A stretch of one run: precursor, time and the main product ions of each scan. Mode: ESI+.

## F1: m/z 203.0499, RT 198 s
over 20% at m/z 129.1368 / 203.0495.
5 to 20% at m/z 112.1105 / 128.9516.
up to 5% at m/z 161.9651.

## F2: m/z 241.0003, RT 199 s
over 20% at m/z 95.0840 / 104.9911 / 109.0997 / 181.0232 / 223.1662 / 240.9984.
5 to 20% at m/z 121.0986 / 123.1141 / 135.1149 / 144.9824 / 163.1432 / 205.1903 / 223.1254 / 223.2042.

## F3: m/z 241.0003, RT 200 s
over 20% at m/z 223.2500.
5 to 20% at m/z 159.0256 / 181.0070 / 195.1176 / 197.1481 / 198.0816 / 205.2058 / 213.2473 / 224.2234 / 227.0224.
up to 5% at m/z 109.1235.

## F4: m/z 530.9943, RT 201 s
over 20% at m/z 431.3971 / 435.1694 / 446.0009 / 460.0253 / 479.1130 / 487.2631 / 488.0960 / 499.8454 / 500.6673 / 508.4668 / 513.0379 / 514.3826.
5 to 20% at m/z 498.6598 / 503.8997.

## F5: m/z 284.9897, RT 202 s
over 20% at m/z 243.2639 / 249.3111 / 253.2294 / 267.0432 / 268.1685.
5 to 20% at m/z 137.1048 / 173.0632 / 187.0722 / 202.9667 / 211.0456 / 223.0333 / 235.1684 / 241.0552 / 257.3063.

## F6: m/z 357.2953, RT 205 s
over 20% at m/z 115.0374 / 128.9514 / 287.0018.
5 to 20% at m/z 133.0474 / 136.9642 / 144.9244 / 164.9187 / 221.8631 / 239.7851 / 268.9905 / 285.0058 / 286.0068 / 330.2546 / 336.9684.

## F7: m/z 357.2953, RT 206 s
over 20% at m/z 115.0090 / 133.0601 / 245.1356.
5 to 20% at m/z 113.0517 / 227.0967 / 340.0952.
up to 5% at m/z 339.1432.

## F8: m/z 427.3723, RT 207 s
over 20% at m/z 101.0584 / 111.0426 / 129.0529 / 136.0599 / 348.0650.
5 to 20% at m/z 147.0629 / 269.2079.
up to 5% at m/z 164.9183.

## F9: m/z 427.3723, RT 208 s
over 20% at m/z 269.1543 / 287.1659.
5 to 20% at m/z 128.9425 / 136.0386.
up to 5% at m/z 298.0934.

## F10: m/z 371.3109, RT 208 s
over 20% at m/z 101.0585 / 111.0426 / 129.0529 / 195.0331 / 285.0057.
5 to 20% at m/z 116.9664 / 128.9518 / 147.0632 / 266.9944 / 355.0668.
up to 5% at m/z 144.9270 / 283.3023 / 335.2306.

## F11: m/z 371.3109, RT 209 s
over 20% at m/z 241.1184 / 259.1452 / 355.0856.
5 to 20% at m/z 129.0617 / 147.0124.
up to 5% at m/z 355.9922.

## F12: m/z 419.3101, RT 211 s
over 20% at m/z 127.0779 / 148.9495 / 275.0997 / 293.1738.
5 to 20% at m/z 374.8583 / 400.8495 / 401.8340 / 402.8750.
up to 5% at m/z 274.2023 / 346.8744.

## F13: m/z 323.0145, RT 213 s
over 20% at m/z 208.7988 / 210.8992 / 305.3051.
5 to 20% at m/z 87.0585 / 98.9367 / 178.8351 / 205.1230 / 213.0531 / 251.1218 / 265.1698 / 266.9338 / 277.2422 / 301.7081 / 306.2502.

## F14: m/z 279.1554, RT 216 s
over 20% at m/z 148.9753 / 204.9585 / 261.2110.
5 to 20% at m/z 166.9968 / 235.1240.
up to 5% at m/z 223.0483 / 243.1429 / 262.0453.

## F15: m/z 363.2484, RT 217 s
over 20% at m/z 247.0850 / 345.0406.
5 to 20% at m/z 99.0507 / 149.0723 / 265.1258 / 346.1375.
up to 5% at m/z 303.0816.

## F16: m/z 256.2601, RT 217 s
over 20% at m/z 256.2599.
5 to 20% at m/z 224.1724.
up to 5% at m/z 102.0900 / 113.0695 / 116.1054 / 142.0954.

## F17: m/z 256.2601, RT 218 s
over 20% at m/z 224.2002 / 238.2221 / 239.1158.
5 to 20% at m/z 180.9879 / 182.0272 / 196.1103 / 220.1865 / 221.0932 / 225.1080.
up to 5% at m/z 142.1281 / 155.9363 / 167.0471 / 197.1112 / 214.0716.

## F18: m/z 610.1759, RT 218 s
over 20% at m/z 221.0809 / 285.0055 / 355.0647.
5 to 20% at m/z 149.0427 / 167.0530 / 239.0914 / 281.0469 / 299.0573 / 400.9781 / 415.0309 / 418.9892.
up to 5% at m/z 344.9720.

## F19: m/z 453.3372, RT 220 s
over 20% at m/z 435.3266 / 453.3369.
5 to 20% at m/z 322.2442.
up to 5% at m/z 209.1616 / 340.2549.

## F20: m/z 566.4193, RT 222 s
over 20% at m/z 548.4092 / 566.4189.
5 to 20% at m/z 322.2445 / 435.3268.
up to 5% at m/z 209.1617 / 453.3374.

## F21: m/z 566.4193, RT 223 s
over 20% at m/z 548.4587 / 549.4279.
5 to 20% at m/z 435.3685 / 557.5811.

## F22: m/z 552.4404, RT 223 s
over 20% at m/z 100.1108 / 435.3262 / 453.3371.
5 to 20% at m/z 210.0463 / 322.2419.
up to 5% at m/z 114.0900.

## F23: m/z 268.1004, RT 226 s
over 20% at m/z 136.0598 / 227.9220.
5 to 20% at m/z 237.9173 / 268.1002.

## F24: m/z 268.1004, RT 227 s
over 20% at m/z 135.9790 / 250.1151.
5 to 20% at m/z 156.0819 / 210.1472 / 223.1197 / 240.2356 / 251.1832.
up to 5% at m/z 208.1623 / 232.2156.

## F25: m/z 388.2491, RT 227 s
over 20% at m/z 133.0840 / 177.1094.
5 to 20% at m/z 100.1107 / 371.2217.
up to 5% at m/z 327.1973 / 370.0516.

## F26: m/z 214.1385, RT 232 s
over 20% at m/z 158.0368 / 196.1150 / 197.1174.
5 to 20% at m/z 112.1290 / 133.0158 / 139.9383 / 144.1537 / 152.8772 / 168.1172 / 182.0461 / 185.1018 / 186.1647 / 195.1241.
up to 5% at m/z 143.0869.

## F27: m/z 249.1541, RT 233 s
over 20% at m/z 136.0497 / 162.9642 / 231.1838 / 231.9987.
5 to 20% at m/z 98.1254 / 120.9527 / 135.0702 / 151.1089 / 160.0579 / 161.0579 / 176.1606 / 177.0920 / 191.1603 / 207.0041.

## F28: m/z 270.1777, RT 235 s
over 20% at m/z 200.0999 / 201.1037 / 231.9181.
5 to 20% at m/z 171.0736 / 172.0771 / 241.9138.

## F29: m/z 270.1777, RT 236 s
over 20% at m/z 200.0201 / 201.0296 / 253.1717.
5 to 20% at m/z 225.1709 / 239.1356 / 254.2503.
up to 5% at m/z 212.0103 / 227.1151 / 229.9840.

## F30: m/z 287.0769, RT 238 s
over 20% at m/z 177.0443 / 269.2299.
5 to 20% at m/z 225.0302 / 227.1664 / 244.0862 / 255.1974 / 257.1664 / 270.2552.

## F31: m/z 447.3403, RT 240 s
over 20% at m/z 141.0982 / 289.1739 / 307.2105 / 389.2376 / 429.0375 / 431.1939 / 447.3347.
5 to 20% at m/z 85.1145 / 278.9300 / 362.4167 / 384.0307 / 405.2501 / 415.3114 / 430.0177.

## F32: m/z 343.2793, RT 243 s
over 20% at m/z 119.0739 / 231.0586 / 240.2520 / 243.0530 / 255.1279 / 273.0789 / 283.1084 / 298.2554 / 311.2133 / 325.2776.
5 to 20% at m/z 101.0672 / 281.1088 / 285.2192 / 297.1143.

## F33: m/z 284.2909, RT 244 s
over 20% at m/z 284.2905.
5 to 20% at m/z 200.0998 / 214.1152 / 252.1665.
up to 5% at m/z 124.9977 / 160.9740 / 166.9977 / 170.0897 / 178.9975 / 185.0886 / 194.9919 / 206.9915 / 222.9657 / 225.0022.

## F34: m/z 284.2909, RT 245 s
over 20% at m/z 200.1474 / 214.1616 / 239.1162 / 252.1509 / 266.2906 / 267.2159.
5 to 20% at m/z 210.1921 / 225.0813 / 228.1563 / 238.1801 / 241.1635 / 242.2366 / 243.0157 / 253.0386.

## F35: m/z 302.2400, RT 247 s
over 20% at m/z 242.2291 / 284.2075 / 285.2032 / 286.1472.
5 to 20% at m/z 132.9127 / 141.0432 / 177.9119 / 223.1868 / 226.2354 / 230.9043 / 239.0003 / 256.9586 / 267.0913 / 271.9332.

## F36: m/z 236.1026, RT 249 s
over 20% at m/z 138.1257 / 236.1008.
5 to 20% at m/z 189.8780 / 212.8937.
up to 5% at m/z 159.0626 / 171.8677 / 194.8831 / 199.8736 / 222.8888 / 227.9224.

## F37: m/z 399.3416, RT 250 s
over 20% at m/z 101.0584 / 111.0425 / 129.0527 / 199.0698 / 299.1574.
5 to 20% at m/z 103.0393 / 147.0634 / 267.1170 / 283.7543 / 294.1144 / 339.1832 / 363.1606.
up to 5% at m/z 99.8719 / 216.2487.

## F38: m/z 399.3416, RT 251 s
over 20% at m/z 255.1359 / 273.2010 / 299.1243.
5 to 20% at m/z 111.0896 / 129.0359 / 199.0876 / 294.0999 / 381.2152 / 382.2326 / 391.0357.
up to 5% at m/z 314.0073.

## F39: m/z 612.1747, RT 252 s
over 20% at m/z 149.0428 / 221.0809 / 285.0067 / 355.0648 / 356.0657 / 357.0626.
5 to 20% at m/z 222.0812 / 239.0909 / 281.0465 / 287.0023 / 299.0581 / 301.0531 / 402.9784 / 420.9872.

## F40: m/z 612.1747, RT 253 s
over 20% at m/z 355.1347 / 356.1340 / 357.1001.
5 to 20% at m/z 223.1809 / 373.2280 / 551.9785 / 579.1788 / 594.1514 / 595.0981.
up to 5% at m/z 283.0548.

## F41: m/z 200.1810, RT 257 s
over 20% at m/z 159.0527 / 165.0235 / 182.1028 / 183.1030.
5 to 20% at m/z 85.0671 / 139.9663 / 142.1033 / 157.9653 / 159.9245 / 164.0131 / 171.2112 / 172.1687.

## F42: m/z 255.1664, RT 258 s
over 20% at m/z 195.1445 / 237.1219.
5 to 20% at m/z 185.2073 / 199.1566 / 219.2637 / 227.1942 / 238.1873.
up to 5% at m/z 149.1297 / 171.1630 / 212.1489.

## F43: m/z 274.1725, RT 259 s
over 20% at m/z 128.0688 / 173.1259 / 274.1722.
5 to 20% at m/z 116.0691 / 130.0844 / 185.1258 / 196.1090 / 242.1461.
up to 5% at m/z 113.0695.

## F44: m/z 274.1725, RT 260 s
over 20% at m/z 128.0561 / 173.1584 / 257.1854.
5 to 20% at m/z 147.0504 / 199.0629 / 239.0078 / 242.0652.
up to 5% at m/z 113.0452 / 185.0799.

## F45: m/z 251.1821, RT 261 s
over 20% at m/z 227.9220 / 237.9173 / 241.9838.
5 to 20% at m/z 138.9908 / 153.0678 / 181.0952 / 209.9115 / 223.9729 / 233.0325.

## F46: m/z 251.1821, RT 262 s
over 20% at m/z 117.0676 / 175.0895 / 233.1791.
5 to 20% at m/z 121.0270 / 135.1006 / 169.2080 / 176.9853 / 181.2199 / 208.1748 / 209.2596 / 215.1673 / 223.1119 / 234.2199.
up to 5% at m/z 139.1232.

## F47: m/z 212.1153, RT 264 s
over 20% at m/z 142.0676 / 194.1516.
5 to 20% at m/z 180.0672 / 193.2367 / 195.1883.
up to 5% at m/z 184.1262.

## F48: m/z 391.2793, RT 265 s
over 20% at m/z 113.0704 / 148.9740 / 261.0597 / 279.1298.
5 to 20% at m/z 71.0922 / 167.0252 / 373.0941.

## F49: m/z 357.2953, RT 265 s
over 20% at m/z 115.0374 / 267.9635 / 316.8537 / 326.8487.
5 to 20% at m/z 227.9217 / 287.0032.
up to 5% at m/z 133.0480 / 298.8399.

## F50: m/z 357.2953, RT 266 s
over 20% at m/z 114.9704 / 245.1098.
5 to 20% at m/z 113.0414 / 132.9651 / 227.1173 / 339.0882 / 340.0312.
up to 5% at m/z 257.0561.

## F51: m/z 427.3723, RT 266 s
over 20% at m/z 101.0583 / 111.0425 / 129.0528.
5 to 20% at m/z 136.0597 / 147.0636 / 269.2064.

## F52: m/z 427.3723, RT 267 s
over 20% at m/z 269.1570 / 287.1255.
5 to 20% at m/z 128.9837.

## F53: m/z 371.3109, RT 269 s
over 20% at m/z 101.0583 / 111.0424 / 129.0526.
5 to 20% at m/z 138.9904 / 147.0632 / 195.0330 / 268.2603 / 285.0067 / 355.0638 / 361.9625.
up to 5% at m/z 128.9511 / 205.8406 / 228.0589 / 329.0746.

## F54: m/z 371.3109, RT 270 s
over 20% at m/z 129.0895 / 241.1317 / 259.1469.
5 to 20% at m/z 147.0668 / 353.2444 / 355.0750.

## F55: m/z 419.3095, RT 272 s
over 20% at m/z 127.0981 / 275.0522 / 293.1622 / 401.0377.
5 to 20% at m/z 148.9894 / 358.9194 / 375.0387 / 378.6942 / 402.0692.
up to 5% at m/z 355.9293 / 383.4179 / 391.8326.

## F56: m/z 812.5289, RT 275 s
over 20% at m/z 208.0012 / 416.2036 / 605.6207 / 627.5984 / 714.6761 / 725.5809.
5 to 20% at m/z 454.2687 / 456.3611 / 546.2012 / 645.4980 / 727.1755 / 781.5714 / 786.1777 / 795.0441.

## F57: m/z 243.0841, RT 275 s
over 20% at m/z 243.0841.
5 to 20% at m/z 189.8789 / 226.1773.
up to 5% at m/z 105.9659 / 132.9821 / 171.8670 / 180.1220 / 184.1315 / 184.8849 / 187.8800 / 197.2379 / 212.1131 / 216.0737 / 220.8607.

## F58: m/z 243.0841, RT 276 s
over 20% at m/z 169.0878 / 179.1332 / 225.1041 / 226.1412.
5 to 20% at m/z 99.0227 / 123.1104 / 137.0337 / 141.0578 / 197.1198 / 198.9737 / 201.1330 / 207.2025 / 211.0202 / 214.0775.

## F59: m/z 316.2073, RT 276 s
over 20% at m/z 102.0899 / 123.1151 / 316.2072.
5 to 20% at m/z 115.0372.
up to 5% at m/z 128.1051.

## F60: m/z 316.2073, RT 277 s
over 20% at m/z 117.0595 / 123.0655 / 141.0626 / 144.0225 / 184.1055 / 244.0009 / 255.1526 / 257.0787 / 275.0898 / 281.1805 / 284.3131 / 298.3318 / 299.0949.
5 to 20% at m/z 246.1253.

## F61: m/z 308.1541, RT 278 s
over 20% at m/z 238.0761 / 238.1512 / 266.9853 / 308.1583.
5 to 20% at m/z 156.1353 / 224.9750 / 267.9363.
up to 5% at m/z 152.1041 / 291.2032.

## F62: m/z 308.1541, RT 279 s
over 20% at m/z 238.0234 / 290.1570.
5 to 20% at m/z 147.0941 / 153.9414 / 233.1901 / 247.2751 / 249.1388 / 255.1524 / 266.9789 / 291.1123.
up to 5% at m/z 232.1332 / 239.0743 / 276.3143 / 283.6938.

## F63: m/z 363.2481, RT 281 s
over 20% at m/z 99.1225 / 246.9977.
5 to 20% at m/z 148.9662 / 265.1293 / 305.1544 / 345.0213.

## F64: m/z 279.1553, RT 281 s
over 20% at m/z 109.0994 / 149.0207.
5 to 20% at m/z 121.0993 / 153.0879 / 166.1206 / 191.1028 / 207.1790 / 219.0516 / 243.2090 / 255.9059 / 261.1805 / 261.2187 / 263.2086.

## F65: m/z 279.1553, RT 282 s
over 20% at m/z 205.0227 / 261.2413.
5 to 20% at m/z 148.9741 / 167.1082 / 223.2015 / 237.8807 / 262.0450.
up to 5% at m/z 219.0816 / 251.2350.

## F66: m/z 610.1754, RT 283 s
over 20% at m/z 221.0808 / 285.0055 / 355.0646.
5 to 20% at m/z 149.0424 / 239.0913 / 266.9945 / 281.0468 / 299.0574 / 344.9711 / 400.9774 / 415.0305 / 418.9896.

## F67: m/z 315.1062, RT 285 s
over 20% at m/z 166.0811 / 187.1601 / 193.1827 / 195.1284 / 227.1074 / 241.1370 / 255.2072 / 269.2550 / 297.1043.
5 to 20% at m/z 117.0646 / 207.2028 / 257.2331 / 271.1247 / 273.9470.

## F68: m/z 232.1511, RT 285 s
over 20% at m/z 107.0688 / 170.1149 / 173.0939 / 174.1248 / 214.1768.
5 to 20% at m/z 98.0588 / 133.0618 / 157.0736 / 161.0454 / 162.0464 / 193.0191 / 200.1032 / 214.8761 / 224.0351.

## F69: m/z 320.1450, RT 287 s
over 20% at m/z 179.0547 / 250.1394 / 292.2131.
5 to 20% at m/z 114.1273 / 132.9984 / 238.1665.

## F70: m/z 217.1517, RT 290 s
over 20% at m/z 87.1238 / 142.1007 / 157.0795 / 173.1409 / 175.9833 / 185.1099 / 199.0920.
5 to 20% at m/z 158.0109 / 159.0234 / 168.1555 / 175.1482 / 200.1136.

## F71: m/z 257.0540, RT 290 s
over 20% at m/z 131.0837 / 159.0781.
5 to 20% at m/z 131.0474 / 257.0533.

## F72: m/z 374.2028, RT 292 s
over 20% at m/z 286.0656 / 304.1691 / 356.2046.
5 to 20% at m/z 357.1276.

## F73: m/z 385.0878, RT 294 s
over 20% at m/z 241.1736 / 255.2479 / 324.9961 / 367.1613 / 368.1407.
5 to 20% at m/z 253.1956 / 259.3185 / 297.1427 / 300.8773 / 340.3321 / 341.0856 / 341.8677 / 353.2310 / 376.8207.

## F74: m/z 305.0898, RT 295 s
over 20% at m/z 231.1534 / 245.0903 / 268.0849 / 269.2146 / 273.2314 / 287.1625.
5 to 20% at m/z 121.1533 / 137.0972 / 193.0964 / 199.1838 / 219.9868 / 261.1229 / 263.1976 / 288.1586.

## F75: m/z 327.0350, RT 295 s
over 20% at m/z 98.9828 / 327.0347.
5 to 20% at m/z 174.9894.
up to 5% at m/z 117.0083 / 133.0029 / 165.0286 / 230.9779 / 233.0321 / 266.9828 / 280.8088.

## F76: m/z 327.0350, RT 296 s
over 20% at m/z 250.9561.
5 to 20% at m/z 175.0374 / 240.2078 / 253.2264 / 267.0676 / 269.2430 / 271.0072 / 295.0790 / 309.2158 / 318.2408.

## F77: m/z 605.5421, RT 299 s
over 20% at m/z 95.0843 / 97.0999 / 109.0996 / 121.0991 / 123.1150 / 135.1150 / 265.2473 / 605.5406.
5 to 20% at m/z 93.0684 / 111.1154 / 137.1308 / 149.1298 / 267.2671.
up to 5% at m/z 109.9922.

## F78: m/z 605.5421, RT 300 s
over 20% at m/z 267.3173 / 507.3136 / 519.9992 / 547.3884 / 561.4771 / 570.2602 / 587.2768 / 588.3528.
5 to 20% at m/z 341.2067 / 535.3915 / 542.8051 / 545.1678 / 545.8985 / 552.4916.

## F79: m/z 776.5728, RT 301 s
over 20% at m/z 591.6853 / 776.5829.
5 to 20% at m/z 389.8692 / 545.1675 / 691.2480 / 707.8083 / 747.0486 / 759.3140.
up to 5% at m/z 513.4308 / 672.1691 / 678.6508 / 717.0835 / 731.3757.

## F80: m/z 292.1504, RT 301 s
over 20% at m/z 124.0739 / 292.1491.
5 to 20% at m/z 227.9222 / 251.9205 / 261.0359 / 262.0699.
up to 5% at m/z 142.0844.

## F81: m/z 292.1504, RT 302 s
over 20% at m/z 124.0700 / 256.3090 / 274.1704 / 275.1659.
5 to 20% at m/z 133.1069 / 136.0782 / 188.2123 / 195.1648 / 229.1525 / 232.0988 / 247.2194 / 257.1156 / 260.0924 / 260.9904.

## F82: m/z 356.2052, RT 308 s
over 20% at m/z 250.1513 / 286.1276 / 356.2048.
5 to 20% at m/z 274.1278 / 316.8537.
up to 5% at m/z 127.0848 / 267.9639.

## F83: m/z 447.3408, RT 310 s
over 20% at m/z 141.0291 / 289.1138 / 307.1271 / 389.2150 / 429.3220 / 430.2704 / 431.1551.
5 to 20% at m/z 148.9979 / 359.2548 / 362.0547 / 401.3090 / 402.9034 / 411.0371 / 415.1398.

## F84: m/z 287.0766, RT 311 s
over 20% at m/z 171.0641 / 177.0828 / 269.2018.
5 to 20% at m/z 145.1387 / 156.9907 / 159.0975 / 188.9505 / 193.0577 / 223.0197 / 227.1069 / 243.2412 / 255.1024 / 270.1998.
up to 5% at m/z 258.9088.

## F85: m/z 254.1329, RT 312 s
over 20% at m/z 236.1408 / 237.0710.
5 to 20% at m/z 172.1473 / 184.1122 / 196.2122 / 208.1100 / 210.0455 / 212.1757 / 218.2549 / 219.1680 / 226.2121.
up to 5% at m/z 163.2016 / 211.0941.

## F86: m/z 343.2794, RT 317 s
over 20% at m/z 118.9579 / 231.1921 / 240.2888 / 243.0988 / 283.0411 / 285.1426 / 299.1349 / 325.0573 / 326.1693.
5 to 20% at m/z 213.0306 / 225.0044 / 270.2153 / 300.2035 / 311.1011.

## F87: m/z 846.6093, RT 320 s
over 20% at m/z 661.6650.
5 to 20% at m/z 564.4235 / 605.5980 / 639.7031 / 748.7369 / 759.4769 / 810.8445 / 828.5616.

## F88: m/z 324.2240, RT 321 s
over 20% at m/z 113.0695 / 142.0955 / 186.0847 / 210.1570 / 212.1726 / 254.1464.
5 to 20% at m/z 99.0792 / 130.0957 / 193.1306 / 195.1463 / 256.1620 / 306.2501.
up to 5% at m/z 168.0744 / 264.9839.

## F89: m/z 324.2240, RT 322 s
over 20% at m/z 212.1146 / 254.0571.
5 to 20% at m/z 186.0426 / 210.0917 / 256.0882 / 280.1278 / 306.1389.
up to 5% at m/z 141.9825.

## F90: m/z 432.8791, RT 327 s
over 20% at m/z 320.9096 / 322.8943.
5 to 20% at m/z 208.9024 / 210.9261 / 318.9077 / 415.0265.

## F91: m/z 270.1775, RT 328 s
over 20% at m/z 200.0999.
5 to 20% at m/z 171.0739 / 229.9202 / 270.1776.
up to 5% at m/z 156.0744 / 239.9154.

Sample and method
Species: Homo sapiens
Mass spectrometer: LTQ Orbitrap Velos
Sample: extract: MPLEx chloroform/methanol, organic phase (lipids); treatment: pandemic H1N1 influenza virus (Cal04); time: 48 h; strain: Calu-3; method: lipidomics LC-MS/MS, positive mode, C18 column, LTQ Orbitrap Velos; material: cultured lung cells, lipid extract
Study: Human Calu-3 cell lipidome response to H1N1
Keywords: omics, lipidomics, H7N9
